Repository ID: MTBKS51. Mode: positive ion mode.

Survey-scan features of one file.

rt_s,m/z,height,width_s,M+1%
980,336.302,7.7e1,3,-
980,1253.501,6.2e1,3,-
980,721.260,5.9e1,4,-
980,612.253,5.8e1,4,-
980,1260.523,4.8e1,3,-
980,687.254,1.1e2,4,-
980,609.841,1.0e2,3,-
981,964.669,9.3e1,3,-
981,617.580,6.2e1,3,-
981,482.385,1.0e2,5,-
981,645.235,9.7e1,3,-
981,878.639,5.4e1,4,-
981,1083.658,4.0e1,5,-
982,424.360,1.3e2,10,-
982,664.650,1.0e2,6,-
982,555.555,8.9e1,8,-
982,900.517,7.5e1,4,-
982,920.668,1.5e2,4,-
982,585.465,1.3e2,3,-
982,479.418,9.8e1,5,-
982,616.454,9.0e1,6,-
982,642.576,9.0e1,5,-
982,654.578,8.0e1,3,-
982,461.367,7.6e1,6,-
982,882.601,6.2e1,4,-
982,527.530,5.7e1,7,-
982,533.364,5.6e1,5,-
982,411.352,5.5e1,5,-
982,427.388,4.6e1,7,-
982,472.366,4.6e1,8,-
982,381.318,4.5e1,3,-
983,605.558,1.5e2,5,-
983,931.507,1.3e2,3,-
983,635.610,9.5e1,2,-
983,146.983,9.1e1,69,-
983,932.527,8.8e1,3,-
983,586.436,8.5e1,4,-
983,925.619,8.3e1,7,-
983,746.549,8.0e1,16,-
983,623.616,6.9e1,9,-
983,474.393,6.4e1,5,-
983,890.659,6.1e1,3,-
983,660.485,5.9e1,5,-
983,421.337,5.0e1,6,-
983,573.462,1.5e2,7,-
983,572.428,1.4e2,4,-
983,529.414,1.3e2,13,-
983,638.628,1.2e2,4,-
983,662.636,1.0e2,4,-
983,544.464,9.9e1,3,-
983,686.641,7.0e1,5,-
983,655.550,6.5e1,3,-
983,377.297,5.7e1,4,-
983,429.316,5.4e1,9,-
983,747.528,5.3e1,3,-
983,313.232,4.8e1,3,-
983,363.285,4.7e1,4,-
984,494.460,1.5e2,6,-
984,881.594,1.2e2,6,-
984,465.402,1.0e2,7,-
984,678.656,9.9e1,5,-
984,617.560,9.6e1,6,-
984,638.640,8.8e1,8,-
984,435.364,7.8e1,6,-
984,470.459,7.7e1,15,-
984,671.569,7.5e1,7,-
984,643.575,7.0e1,4,-
984,702.679,6.5e1,6,-
984,686.520,5.8e1,5,-
984,527.521,5.5e1,9,-
984,217.106,5.1e1,10,-
984,878.649,4.9e1,6,-
984,791.582,4.5e1,4,-
984,716.533,4.2e1,2,-
984,549.501,1.5e2,11,-
984,575.514,1.2e2,17,-
984,527.412,8.6e1,4,-
984,568.462,7.6e1,4,-
984,541.422,6.8e1,6,-
984,541.543,6.8e1,6,-
984,846.620,6.0e1,6,-
984,839.558,5.8e1,3,-
984,291.250,5.3e1,3,-
984,689.530,4.5e1,3,-
984,617.448,4.4e1,4,-
985,644.591,1.4e2,14,-
985,837.571,1.3e2,8,-
985,455.382,1.2e2,7,-
985,507.451,1.1e2,4,-
985,511.485,1.1e2,12,-
985,391.283,1.1e2,4,-
985,491.418,1.0e2,18,-
985,519.456,1.0e2,3,-
985,545.463,1.0e2,13,-
985,435.355,9.0e1,8,-
985,437.370,8.8e1,7,-
985,451.390,8.7e1,9,-
985,540.433,8.7e1,13,-
985,688.655,8.0e1,10,-
985,682.606,7.8e1,4,-
985,802.596,7.4e1,2,-
985,611.610,7.2e1,8,-
985,415.297,6.7e1,9,-
985,554.446,6.3e1,6,-
985,597.475,6.1e1,4,-
985,489.329,6.0e1,6,-
985,486.378,5.8e1,3,-
985,407.331,4.5e1,8,-
985,543.440,1.2e2,15,-
985,561.500,1.1e2,10,-
985,505.438,1.0e2,16,-
985,487.369,9.9e1,7,-
985,502.419,8.9e1,8,-
985,462.397,8.5e1,9,-
985,661.624,7.5e1,6,-
985,652.548,5.7e1,5,-
985,584.604,5.4e1,5,-
985,707.476,4.1e1,5,-
986,533.468,1.1e2,13,-
986,481.428,9.6e1,8,-
986,448.380,7.9e1,8,-
986,273.168,7.9e1,10,-
986,703.522,7.8e1,15,65
986,838.563,7.4e1,6,-
986,515.412,7.3e1,11,-
986,184.985,6.9e1,9,-
986,639.534,6.7e1,4,-
986,377.292,6.4e1,2,-
986,419.332,5.7e1,7,-
986,665.656,5.5e1,7,-
986,349.286,5.2e1,14,-
986,724.642,5.1e1,3,-
986,728.550,4.4e1,5,-
986,615.507,1.4e2,8,-
986,535.482,1.4e2,29,-
986,610.602,1.3e2,7,-
986,493.432,1.1e2,6,-
986,495.456,1.0e2,7,-
986,640.558,9.3e1,4,-
986,468.454,6.8e1,3,-
986,675.627,6.7e1,7,-
986,740.625,6.4e1,4,-
986,422.360,6.1e1,6,-
986,660.470,4.8e1,3,-
986,708.718,4.3e1,6,-
987,793.545,1.4e2,7,54
987,609.592,1.2e2,6,-
987,530.443,1.2e2,5,-
987,468.382,1.2e2,8,-
987,629.542,1.0e2,4,-
987,487.376,9.4e1,4,-
987,543.427,9.1e1,4,-
987,575.412,5.4e1,6,-
987,717.553,5.2e1,6,-
987,514.522,4.5e1,6,-
987,338.339,3.9e1,7,-
987,139.988,3.7e1,8,-
987,396.330,1.4e2,18,-
987,642.572,1.2e2,11,-
987,467.415,1.0e2,4,-
987,465.395,1.0e2,8,-
987,585.494,1.0e2,5,-
987,488.401,8.3e1,9,-
987,809.517,6.6e1,6,-
987,677.632,6.3e1,4,-
987,667.563,6.2e1,4,-
987,102.090,5.8e1,4,-
987,402.283,4.7e1,6,-
987,716.523,4.3e1,5,-
988,539.524,1.2e2,5,-
988,542.422,1.2e2,7,-
988,664.637,1.1e2,5,-
988,463.388,1.0e2,25,-
988,527.424,1.0e2,2,-
988,802.610,7.7e1,6,70
988,421.346,7.1e1,10,-
988,500.402,7.0e1,8,-
988,765.501,6.4e1,8,-
988,625.635,6.0e1,5,-
988,639.644,5.6e1,3,-
988,763.559,4.2e1,3,-
988,363.297,4.1e1,4,-
988,636.624,1.4e2,7,-
988,544.464,1.3e2,7,-
988,603.541,1.2e2,8,-
988,512.403,1.2e2,28,-
988,479.423,1.1e2,6,-
988,423.346,9.8e1,4,-
988,439.386,8.3e1,12,-
988,462.392,8.1e1,11,-
988,651.635,6.8e1,9,-
988,456.441,5.2e1,4,-
989,357.260,1.2e2,19,-
989,449.369,1.1e2,9,-
989,490.424,1.1e2,10,-
989,477.404,9.7e1,6,-
989,569.565,9.1e1,14,-
989,682.608,8.0e1,5,-
989,641.533,7.7e1,6,-
989,692.683,7.2e1,12,-
989,217.103,5.7e1,7,-
989,434.358,5.1e1,11,-
989,102.094,4.6e1,5,-
989,497.370,3.8e1,4,-
989,563.519,1.4e2,7,-
989,595.582,1.1e2,13,-
989,599.498,1.0e2,3,-
989,758.581,7.7e1,4,-
989,659.599,7.5e1,8,-
989,696.606,7.0e1,10,-
989,460.364,6.5e1,3,-
989,399.304,6.4e1,6,-
989,833.607,4.5e1,3,-
989,420.358,4.1e1,6,-
989,405.307,3.7e1,4,-
990,542.430,1.5e2,22,-
990,600.526,1.4e2,4,-
990,638.633,1.3e2,3,-
990,466.419,1.3e2,7,-
990,521.472,1.3e2,4,-
990,519.448,1.0e2,10,-
990,513.405,9.6e1,17,-
990,726.622,8.6e1,7,-
990,443.331,8.0e1,6,-
990,146.983,7.9e1,50,-
990,486.390,7.5e1,7,-
990,397.335,6.0e1,9,-
990,702.665,5.9e1,7,-
990,540.415,5.3e1,3,-
990,927.232,4.0e1,14,-
990,547.484,1.1e2,4,-
990,684.589,1.0e2,5,-
990,627.534,8.3e1,2,-
990,474.386,7.6e1,4,-
990,470.456,7.4e1,4,-
990,541.538,7.1e1,7,-
990,597.598,6.5e1,23,-
990,665.644,5.8e1,11,-
990,660.491,4.8e1,4,-
990,760.565,4.4e1,11,-
991,705.500,1.4e2,7,-
991,452.401,1.3e2,25,-
991,529.421,1.2e2,5,-
991,509.466,1.2e2,5,-
991,557.437,1.0e2,7,-
991,585.480,9.5e1,5,-
991,366.312,9.3e1,7,-
991,102.084,6.9e1,5,-
991,619.444,5.6e1,5,-
991,924.243,5.6e1,7,-
991,412.378,4.3e1,8,-
991,539.517,1.3e2,18,-
991,424.360,1.3e2,5,-
991,610.611,1.2e2,6,-
991,676.643,1.1e2,7,-
991,735.440,9.1e1,5,-
991,707.496,8.0e1,9,-
991,514.424,7.9e1,11,-
991,367.303,7.7e1,8,-
991,925.246,6.5e1,6,80
991,661.633,6.3e1,5,-
991,579.245,5.3e1,3,-
991,553.424,4.9e1,7,-
992,607.576,1.5e2,14,-
992,661.475,1.4e2,8,46
992,571.463,1.3e2,10,-
992,664.651,1.1e2,5,-
992,640.553,1.0e2,11,-
992,721.485,6.8e1,4,-
992,689.499,4.2e1,4,-
992,621.588,1.3e2,11,-
992,438.377,1.3e2,8,-
992,598.518,1.2e2,5,-
992,668.582,9.5e1,7,-
992,654.571,9.5e1,3,-
992,380.316,8.8e1,11,-
992,503.423,8.2e1,7,-
992,411.350,7.1e1,7,-
992,484.483,7.0e1,7,-
992,666.659,7.0e1,5,-
992,832.608,6.7e1,3,-
992,660.478,6.3e1,4,-
992,324.325,5.8e1,4,-
992,497.384,4.5e1,5,-
992,442.428,4.4e1,8,-
992,402.299,4.2e1,6,-
993,586.514,1.3e2,4,-
993,530.448,1.2e2,7,-
993,453.334,1.0e2,4,-
993,599.497,9.2e1,11,-
993,678.661,9.1e1,11,-
993,637.622,8.3e1,8,-
993,686.639,7.1e1,4,-
993,533.361,5.6e1,2,-
993,433.349,4.3e1,6,-
993,396.330,1.4e2,13,-
993,424.367,1.2e2,4,-
993,619.575,1.1e2,6,-
993,557.451,1.1e2,4,-
993,493.432,1.1e2,5,-
993,698.597,1.1e2,9,-
993,451.383,9.7e1,13,-
993,366.315,9.2e1,31,-
993,569.582,7.1e1,5,-
993,540.421,6.3e1,5,-
993,472.372,4.6e1,15,-
993,758.573,4.4e1,6,-
994,626.527,1.5e2,4,-
994,595.577,1.2e2,10,-
994,553.529,1.2e2,6,-
994,625.194,1.2e2,9,-
994,627.522,1.0e2,6,-
994,487.379,9.8e1,6,-
994,617.577,7.9e1,6,-
994,408.356,6.9e1,18,-
994,489.412,6.7e1,4,-
994,489.328,6.4e1,5,-
994,402.284,4.7e1,4,-
994,716.174,4.6e1,3,-
994,549.493,1.4e2,5,-
994,625.183,1.1e2,8,-
994,533.471,1.0e2,4,-
994,746.550,9.8e1,3,-
994,502.414,8.9e1,11,-
994,700.179,8.7e1,5,62
994,393.315,6.7e1,17,-
994,677.661,6.6e1,3,-
994,706.697,5.9e1,9,-
994,627.186,5.3e1,8,-
994,654.203,5.0e1,6,-
994,345.240,3.8e1,5,-
995,543.430,1.2e2,4,-
995,598.499,1.0e2,4,-
995,467.422,9.6e1,5,-
995,649.620,9.3e1,18,-
995,435.361,8.5e1,12,-
995,716.545,6.2e1,5,-
995,567.543,1.5e2,12,-
995,589.527,1.2e2,18,-
995,617.452,1.1e2,8,-
995,582.474,8.5e1,25,-
995,651.651,5.2e1,4,-
995,684.188,5.0e1,5,-
995,527.537,4.8e1,4,-
995,456.445,4.7e1,4,-
995,409.353,4.7e1,17,-
995,635.434,3.9e1,4,-
995,500.505,3.8e1,5,-
995,215.124,3.7e1,6,-
996,621.601,1.0e2,4,-
996,575.421,8.8e1,6,-
996,476.408,8.6e1,12,-
996,559.479,7.9e1,4,-
996,541.436,7.6e1,14,-
996,577.385,4.4e1,4,-
997,581.557,1.4e2,6,-
997,676.654,1.0e2,4,-
997,449.371,1.0e2,4,-
997,448.368,7.5e1,7,-
997,663.627,7.2e1,7,-
997,474.382,6.9e1,8,-
997,422.366,6.8e1,15,-
997,626.535,1.3e2,4,-
997,530.433,1.3e2,4,-
997,744.571,1.1e2,3,-
997,672.622,1.0e2,26,-
997,668.594,9.3e1,5,-
997,685.574,9.0e1,8,-
997,489.401,8.2e1,4,-
997,616.441,8.1e1,6,-
997,583.467,6.7e1,6,-
997,704.681,6.4e1,28,-
997,514.422,6.0e1,5,-
997,742.610,5.1e1,2,-
997,458.352,4.7e1,4,-
998,615.515,1.3e2,5,-
998,603.533,1.2e2,7,-
998,572.429,1.1e2,5,-
998,503.415,1.0e2,8,-
998,419.347,8.9e1,4,-
998,597.495,8.1e1,8,-
998,367.301,7.0e1,8,-
998,625.496,5.2e1,4,-
998,740.650,5.2e1,3,-
998,553.436,5.0e1,4,-
998,551.520,1.4e2,11,-
998,628.561,1.2e2,10,-
998,424.362,1.2e2,13,-
998,397.332,8.1e1,6,-
998,500.401,6.0e1,5,-
998,691.670,5.5e1,9,-
998,750.515,4.8e1,3,-
998,717.532,4.5e1,8,-
998,427.387,4.3e1,9,-
999,628.543,1.4e2,7,-
999,557.446,9.9e1,3,-
999,623.606,9.3e1,3,-
999,617.462,8.4e1,8,-
999,540.432,7.4e1,5,-
999,395.328,4.8e1,5,-
